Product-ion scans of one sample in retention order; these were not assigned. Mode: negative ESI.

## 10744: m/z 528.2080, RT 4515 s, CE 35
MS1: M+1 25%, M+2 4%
strong (>30%): 174.922 510.660 500.228
medium (5-30%): 483.470 493.212 371.082 289.299 329.217 496.159 433.160 469.320 484.511 273.051 485.356 481.974 491.321 274.848 472.202

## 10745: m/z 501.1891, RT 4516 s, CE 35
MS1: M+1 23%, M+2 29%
strong (>30%): 175.052
medium (5-30%): 289.259 329.205 433.254
weak (<5%): 271.311 299.342

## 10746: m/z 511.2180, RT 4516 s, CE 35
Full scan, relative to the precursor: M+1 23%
strong (>30%): 465.030 493.003 476.107 449.512 407.461 482.704 479.117 325.307 347.346
medium (5-30%): 429.508 355.243 343.057 308.980 475.337 243.982 427.450 331.000 433.457 214.978 474.099 260.230 448.040

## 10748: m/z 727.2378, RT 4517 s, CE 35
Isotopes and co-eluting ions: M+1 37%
strong (>30%): 501.278 551.330
medium (5-30%): 709.200 395.295 519.237 409.167 515.227 683.400 353.153 537.364 489.319 371.259 457.295 341.253 533.257 503.444
weak (<5%): 309.266 417.068

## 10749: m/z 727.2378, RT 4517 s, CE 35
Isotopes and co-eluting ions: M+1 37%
strong (>30%): 501.238 551.238
medium (5-30%): 552.356 519.354 502.320 395.218 537.361 683.286 371.165 709.285 533.276 515.290 353.190 341.262 489.250 457.267
weak (<5%): 355.332

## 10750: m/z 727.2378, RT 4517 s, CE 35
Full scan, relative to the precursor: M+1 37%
strong (>30%): 552.273 502.265 501.257 551.270
medium (5-30%): 520.244 553.421 503.260 396.223 684.389 534.189 341.149 710.448 395.111 353.219 371.343 538.321 342.227 515.285 537.500 533.341 711.415 372.174

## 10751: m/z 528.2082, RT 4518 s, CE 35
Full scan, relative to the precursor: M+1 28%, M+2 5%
strong (>30%): 484.257 492.096 175.102 510.109 416.306 466.328 482.189 509.263 513.128 266.912 441.157 428.418
medium (5-30%): 467.332 381.245 405.708 432.483 422.464 299.260 425.081 317.250 372.187 410.276

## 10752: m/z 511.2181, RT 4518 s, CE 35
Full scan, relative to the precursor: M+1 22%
strong (>30%): 465.342 467.420 475.297 493.234 492.418
medium (5-30%): 448.201 381.452 443.320 494.029 452.352 205.187 221.167 343.134 441.495 334.206 313.732 476.005 315.147 266.175 478.739 341.265 427.196

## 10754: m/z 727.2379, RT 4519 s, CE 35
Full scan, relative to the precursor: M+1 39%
strong (>30%): 502.260 552.306 501.188
medium (5-30%): 551.264 520.244 553.349 710.262 534.302 503.363 684.397 538.342 396.293 395.094 490.261 341.167 504.336 372.206 516.291 520.953 371.123 353.315 533.293

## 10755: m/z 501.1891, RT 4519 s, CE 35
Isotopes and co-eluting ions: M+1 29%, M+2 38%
strong (>30%): 175.051
medium (5-30%): 289.144 329.286 283.249 456.936
weak (<5%): 372.952 317.183 299.346 455.087

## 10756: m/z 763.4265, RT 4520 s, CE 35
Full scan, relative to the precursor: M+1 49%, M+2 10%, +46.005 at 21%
strong (>30%): 570.602 614.539 569.505 613.549

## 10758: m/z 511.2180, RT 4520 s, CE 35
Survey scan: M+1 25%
strong (>30%): 493.499 466.537 465.333 464.473 329.203 414.348
medium (5-30%): 412.693 507.452 439.519 451.284 277.202 169.063 380.992 218.146 404.790 426.357 273.037 422.334 230.901 355.266 467.702 442.883

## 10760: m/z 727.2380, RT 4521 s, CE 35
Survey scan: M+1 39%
strong (>30%): 502.239 552.247 551.237 501.230
medium (5-30%): 503.226 710.217 520.320 553.379 534.270 396.311 684.329 538.371 519.363 353.159 395.192 341.202 516.352 504.406 371.166 342.225 490.470 372.066

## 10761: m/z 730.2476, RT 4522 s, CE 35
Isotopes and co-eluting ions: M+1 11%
strong (>30%): 554.349 504.324 503.228 553.364 552.341 522.311
medium (5-30%): 502.334 712.294 521.435 535.268 354.241 551.271 520.297 419.493 355.371 343.975 539.952 684.278 374.388 685.353 328.205 372.210

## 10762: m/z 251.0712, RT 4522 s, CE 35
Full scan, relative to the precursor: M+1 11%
strong (>30%): 223.005 207.182 208.127
medium (5-30%): 223.824 233.208 219.222 149.045 178.975 235.229 209.132 195.210 215.072 221.760 179.904 111.046 105.001 211.205 227.017 221.045 124.025 143.138 174.203

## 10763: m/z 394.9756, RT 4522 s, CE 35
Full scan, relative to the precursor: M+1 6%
strong (>30%): 331.076

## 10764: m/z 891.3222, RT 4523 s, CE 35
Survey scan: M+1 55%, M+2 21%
strong (>30%): 873.423 861.393

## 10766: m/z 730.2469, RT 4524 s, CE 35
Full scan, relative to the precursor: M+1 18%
strong (>30%): 503.272 554.272 502.244 552.434 553.324 504.348
medium (5-30%): 551.225 521.278 501.119 395.260 539.263 396.199 354.210 371.075 540.414 686.307 712.462 355.247 535.323 516.300 397.307 522.263

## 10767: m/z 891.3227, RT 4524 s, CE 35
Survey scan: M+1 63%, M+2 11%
strong (>30%): 873.370 861.394

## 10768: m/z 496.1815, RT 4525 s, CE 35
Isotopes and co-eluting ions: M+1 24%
strong (>30%): 175.041
medium (5-30%): 458.186 289.040 478.321 479.307 452.444 432.279 457.160 460.342
weak (<5%): 421.881 443.169 477.717

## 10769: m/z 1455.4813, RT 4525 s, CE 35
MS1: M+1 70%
strong (>30%): 1212.595 1279.809 1435.305

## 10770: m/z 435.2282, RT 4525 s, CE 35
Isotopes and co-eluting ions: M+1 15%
strong (>30%): 391.294 359.319
medium (5-30%): 417.488 307.369
weak (<5%): 376.239 347.356

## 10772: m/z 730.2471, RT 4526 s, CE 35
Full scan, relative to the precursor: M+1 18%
strong (>30%): 554.312 503.286 504.308 553.328 502.349 552.429 521.324
medium (5-30%): 501.737 712.307 342.767 354.181 353.156 686.631 492.253 539.394 520.449 518.507 540.251 372.316 519.651 397.313 398.252

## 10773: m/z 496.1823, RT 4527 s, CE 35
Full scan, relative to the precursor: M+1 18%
strong (>30%): 175.047
medium (5-30%): 458.517 477.480 479.322 481.220 450.079 449.457 457.393 460.280
weak (<5%): 478.174

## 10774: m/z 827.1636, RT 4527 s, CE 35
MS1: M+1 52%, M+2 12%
strong (>30%): 781.147

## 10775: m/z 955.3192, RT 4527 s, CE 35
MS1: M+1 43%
strong (>30%): 803.273
medium (5-30%): 835.266 683.283 491.248 463.237 773.201

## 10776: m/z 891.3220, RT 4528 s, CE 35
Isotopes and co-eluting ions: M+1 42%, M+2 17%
strong (>30%): 873.521 861.454

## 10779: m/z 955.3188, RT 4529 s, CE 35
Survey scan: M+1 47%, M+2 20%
strong (>30%): 803.255
medium (5-30%): 835.244 491.270 683.214 463.114 817.241

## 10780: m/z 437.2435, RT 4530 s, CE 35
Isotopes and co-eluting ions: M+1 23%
strong (>30%): 359.310
medium (5-30%): 392.430 405.133 360.350 391.698 393.382
weak (<5%): 418.321

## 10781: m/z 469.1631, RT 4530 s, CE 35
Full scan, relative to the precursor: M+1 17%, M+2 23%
strong (>30%): 175.057
medium (5-30%): 451.440 450.425 289.186
weak (<5%): 329.365

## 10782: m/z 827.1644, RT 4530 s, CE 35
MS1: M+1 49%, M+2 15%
strong (>30%): 781.305
medium (5-30%): 780.657

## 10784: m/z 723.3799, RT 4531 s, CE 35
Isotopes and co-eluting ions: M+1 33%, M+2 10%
strong (>30%): 677.299
medium (5-30%): 397.219
weak (<5%): 584.716

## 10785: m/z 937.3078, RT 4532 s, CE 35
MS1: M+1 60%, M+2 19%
strong (>30%): 625.315 817.252 773.248 679.267
medium (5-30%): 799.277 635.308 461.305 515.351 653.185 609.284 367.256 341.253 475.260 771.297 639.216 381.161 505.145
weak (<5%): 487.348

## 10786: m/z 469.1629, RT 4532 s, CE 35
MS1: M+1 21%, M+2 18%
strong (>30%): 174.994
medium (5-30%): 451.432 450.684 329.351

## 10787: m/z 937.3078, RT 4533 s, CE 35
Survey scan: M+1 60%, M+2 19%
strong (>30%): 625.292 817.244 773.312 679.261 818.237 774.382 626.262
medium (5-30%): 799.244 680.356 635.289 653.061 609.317 461.059 800.307 639.192 367.286 505.228 772.657 475.150 355.311 381.212 745.327

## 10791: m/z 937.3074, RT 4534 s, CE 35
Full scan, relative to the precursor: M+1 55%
strong (>30%): 625.278 817.237 773.277 679.320
medium (5-30%): 799.292 635.268 461.238 609.240 653.249 515.288 341.295 505.425 381.100 771.419 639.288 475.245 367.275 487.267

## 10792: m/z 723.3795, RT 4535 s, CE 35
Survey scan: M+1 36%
strong (>30%): 677.214 678.385
medium (5-30%): 680.025 545.489 686.095 667.986 581.065 411.406 690.515 707.789 703.193 394.449 703.990 398.168
weak (<5%): 293.121

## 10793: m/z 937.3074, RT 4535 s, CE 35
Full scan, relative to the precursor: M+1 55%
strong (>30%): 625.292 817.245 773.214 818.264 626.309 679.317 774.341
medium (5-30%): 799.321 680.314 635.241 461.280 800.354 475.294 653.107 771.417 505.237 639.243 367.179 609.382 636.320 341.268 515.313

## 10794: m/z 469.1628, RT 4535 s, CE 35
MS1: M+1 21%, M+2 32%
strong (>30%): 175.045
medium (5-30%): 373.125
weak (<5%): 451.335 329.244

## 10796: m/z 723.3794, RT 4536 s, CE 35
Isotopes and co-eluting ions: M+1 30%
strong (>30%): 677.264
medium (5-30%): 397.266

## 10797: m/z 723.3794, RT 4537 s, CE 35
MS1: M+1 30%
strong (>30%): 677.281
medium (5-30%): 678.397

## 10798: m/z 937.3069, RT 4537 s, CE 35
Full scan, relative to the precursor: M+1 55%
strong (>30%): 625.364 817.237 773.261 679.372
medium (5-30%): 799.212 635.328 461.340 609.336 653.311 341.207 515.207 367.288 639.348 771.402 475.278 505.316

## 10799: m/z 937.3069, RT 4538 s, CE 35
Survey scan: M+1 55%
strong (>30%): 625.341 817.261 773.273 679.316 626.389 818.251
medium (5-30%): 774.325 799.265 680.373 461.283 635.319 653.137 367.207 609.372 800.364 505.270 341.170 515.273 639.281 636.281 771.342 381.215

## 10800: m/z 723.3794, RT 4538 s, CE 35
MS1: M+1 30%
strong (>30%): 678.311 679.263 691.505 397.138 681.326
medium (5-30%): 579.589 455.429 547.524 695.558 551.349 648.352 705.955 394.894 483.221 487.202 301.072 555.450 469.209 545.418 581.273 707.500 665.082

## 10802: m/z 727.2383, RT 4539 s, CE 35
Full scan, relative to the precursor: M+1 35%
strong (>30%): 551.255 501.311
medium (5-30%): 519.267 680.156 395.330 537.184 533.343 371.197 709.295 515.296 683.333 457.304 353.288 341.143 355.138
weak (<5%): 503.240 489.407

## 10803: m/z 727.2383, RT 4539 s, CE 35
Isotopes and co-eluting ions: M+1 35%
strong (>30%): 501.237 551.265 552.389
medium (5-30%): 502.339 519.290 683.343 353.290 709.370 395.277 533.350 371.140 537.299 355.253 341.220 515.276 409.210 489.373 457.143 520.135 538.390
weak (<5%): 340.340

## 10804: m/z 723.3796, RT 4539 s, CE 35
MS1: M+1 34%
strong (>30%): 679.347 678.292
medium (5-30%): 677.680 397.303 399.196 398.202 681.340
weak (<5%): 716.220 473.355

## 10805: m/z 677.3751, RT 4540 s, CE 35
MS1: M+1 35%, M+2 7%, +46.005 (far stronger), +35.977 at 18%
strong (>30%): 397.303 415.207
medium (5-30%): 235.196 287.129 305.230

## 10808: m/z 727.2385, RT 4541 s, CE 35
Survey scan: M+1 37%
strong (>30%): 551.333 501.341 680.473
medium (5-30%): 679.759 515.349 519.367 395.212 371.238 533.313 537.247 409.207 678.293 709.312 683.414 353.304 457.280 341.249 339.039 503.220 489.223
weak (<5%): 311.342

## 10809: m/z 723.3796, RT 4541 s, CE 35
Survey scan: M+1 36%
strong (>30%): 679.253
medium (5-30%): 398.159

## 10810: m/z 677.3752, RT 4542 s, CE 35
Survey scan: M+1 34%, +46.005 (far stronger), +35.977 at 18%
strong (>30%): 397.157 415.285
medium (5-30%): 305.090
weak (<5%): 235.058 279.288 287.234

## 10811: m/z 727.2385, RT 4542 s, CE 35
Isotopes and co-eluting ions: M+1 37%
strong (>30%): 501.237 551.273 552.296
medium (5-30%): 502.262 519.217 395.182 683.268 537.285 353.189 533.235 409.182 371.156 709.257 341.241 489.304 457.281 515.183 520.180 503.277 534.253 396.176
weak (<5%): 684.391

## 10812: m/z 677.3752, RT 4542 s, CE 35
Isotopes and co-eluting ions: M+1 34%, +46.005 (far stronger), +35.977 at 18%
strong (>30%): 397.180 398.212 415.290
medium (5-30%): 416.313 305.149 279.244 235.168

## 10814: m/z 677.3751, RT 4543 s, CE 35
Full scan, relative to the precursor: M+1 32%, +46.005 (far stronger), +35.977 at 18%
strong (>30%): 397.189 415.232
medium (5-30%): 235.049 279.238
weak (<5%): 305.224 287.158 253.112

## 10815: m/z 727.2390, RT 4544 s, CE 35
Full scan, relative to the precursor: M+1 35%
strong (>30%): 551.291 501.172 680.384
medium (5-30%): 519.325 395.279 679.613 533.384 489.398 457.415 537.403 353.203 709.444 683.452 309.165 515.301 341.313 371.169 311.155
weak (<5%): 409.245 678.228 400.333 351.356

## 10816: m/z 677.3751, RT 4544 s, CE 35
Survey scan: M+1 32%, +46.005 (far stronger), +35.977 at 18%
strong (>30%): 397.187 398.232
medium (5-30%): 416.233 415.170 305.158 288.133 287.034 235.212

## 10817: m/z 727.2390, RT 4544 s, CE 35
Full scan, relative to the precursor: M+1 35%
strong (>30%): 501.192 551.227
medium (5-30%): 519.244 552.284 395.142 502.240 353.119 683.339 709.402 371.137 533.356 457.379 680.888 681.518 351.232 520.291 515.249 516.435 355.276 537.300
weak (<5%): 409.220 311.264

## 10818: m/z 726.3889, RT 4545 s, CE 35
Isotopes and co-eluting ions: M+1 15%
strong (>30%): 679.213
medium (5-30%): 680.271 464.197

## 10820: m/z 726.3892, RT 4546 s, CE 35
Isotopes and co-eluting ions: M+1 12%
strong (>30%): 679.328
medium (5-30%): 680.295 678.585 677.188
weak (<5%): 398.168 399.275

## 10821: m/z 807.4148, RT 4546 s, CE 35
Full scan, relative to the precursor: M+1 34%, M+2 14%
strong (>30%): 677.273 397.142 760.823
medium (5-30%): 729.345 763.421 415.244

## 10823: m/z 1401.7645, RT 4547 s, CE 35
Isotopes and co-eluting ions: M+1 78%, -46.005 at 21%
strong (>30%): 610.457 1245.164

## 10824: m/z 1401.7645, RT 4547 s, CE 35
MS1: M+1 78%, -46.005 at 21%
strong (>30%): 1263.996 1166.774 1254.885
medium (5-30%): 1370.558 1384.544

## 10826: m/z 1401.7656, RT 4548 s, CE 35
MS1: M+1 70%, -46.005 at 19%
strong (>30%): 1028.680 1277.575

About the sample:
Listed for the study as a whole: Petroselinum crispum, blank sample
Acquired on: LTQ-FT (Thermo Fisher Scientific)
Sample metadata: organism: Petroselinum crispum; treatment: cultivation shelf grown, 15N labeled; cultivar: Paramount; tissue: root
Project: LC-MS analysis of parsley
